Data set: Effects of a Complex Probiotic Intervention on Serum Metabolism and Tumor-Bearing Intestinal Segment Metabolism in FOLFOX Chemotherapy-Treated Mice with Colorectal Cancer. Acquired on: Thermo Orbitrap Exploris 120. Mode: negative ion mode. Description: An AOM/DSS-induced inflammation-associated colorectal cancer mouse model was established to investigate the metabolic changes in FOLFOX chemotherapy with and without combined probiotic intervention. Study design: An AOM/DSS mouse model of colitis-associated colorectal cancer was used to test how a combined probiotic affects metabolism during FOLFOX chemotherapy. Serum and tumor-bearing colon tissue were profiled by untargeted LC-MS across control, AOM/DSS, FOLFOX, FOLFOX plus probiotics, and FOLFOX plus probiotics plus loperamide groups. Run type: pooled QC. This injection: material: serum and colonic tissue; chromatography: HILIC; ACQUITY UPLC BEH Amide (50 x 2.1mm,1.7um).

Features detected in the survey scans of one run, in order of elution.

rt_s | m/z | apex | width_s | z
34 | 579.496 | 6.0e5 | 5 | -
34 | 267.071 | 5.8e5 | 4 | -
34 | 145.086 | 5.1e5 | 4 | -
34 | 850.554 | 4.9e5 | 3 | -
34 | 159.064 | 4.6e5 | 13 | -
34 | 956.620 | 4.2e5 | 4 | -
34 | 86.508 | 3.9e5 | 3 | -
34 | 431.190 | 3.3e5 | 3 | -
34 | 547.434 | 2.9e5 | 10 | -
34 | 86.396 | 2.7e5 | 3 | -
35 | 93.509 | 1.9e6 | 3 | -
35 | 786.504 | 1.6e6 | 3 | 1
35 | 736.525 | 1.5e6 | 3 | 1
35 | 82.946 | 1.4e6 | 3 | -
35 | 577.481 | 1.4e6 | 5 | 1
35 | 575.466 | 1.1e6 | 8 | 1
35 | 365.195 | 1.1e6 | 4 | -
35 | 80.279 | 9.8e5 | 3 | -
35 | 732.494 | 9.1e5 | 3 | -
35 | 810.505 | 8.2e5 | 3 | -
35 | 83.057 | 6.9e5 | 3 | -
35 | 86.284 | 6.5e5 | 3 | -
35 | 924.554 | 6.3e5 | 3 | -
35 | 265.107 | 6.2e5 | 5 | -
35 | 83.170 | 6.0e5 | 3 | -
35 | 744.493 | 5.8e5 | 4 | 1
35 | 926.568 | 5.6e5 | 3 | -
35 | 194.048 | 5.3e5 | 6 | -
35 | 236.104 | 5.3e5 | 10 | -
35 | 529.330 | 5.0e5 | 4 | -
35 | 336.147 | 4.8e5 | 5 | -
35 | 83.505 | 4.7e5 | 3 | -
35 | 708.495 | 4.5e5 | 3 | -
35 | 80.390 | 4.0e5 | 3 | -
35 | 83.281 | 3.2e5 | 3 | -
35 | 605.404 | 2.5e5 | 3 | -
35 | 279.222 | 2.3e5 | 3 | -
36 | 93.957 | 1.8e6 | 5 | -
36 | 93.733 | 9.4e5 | 3 | -
36 | 828.572 | 9.1e5 | 4 | 1
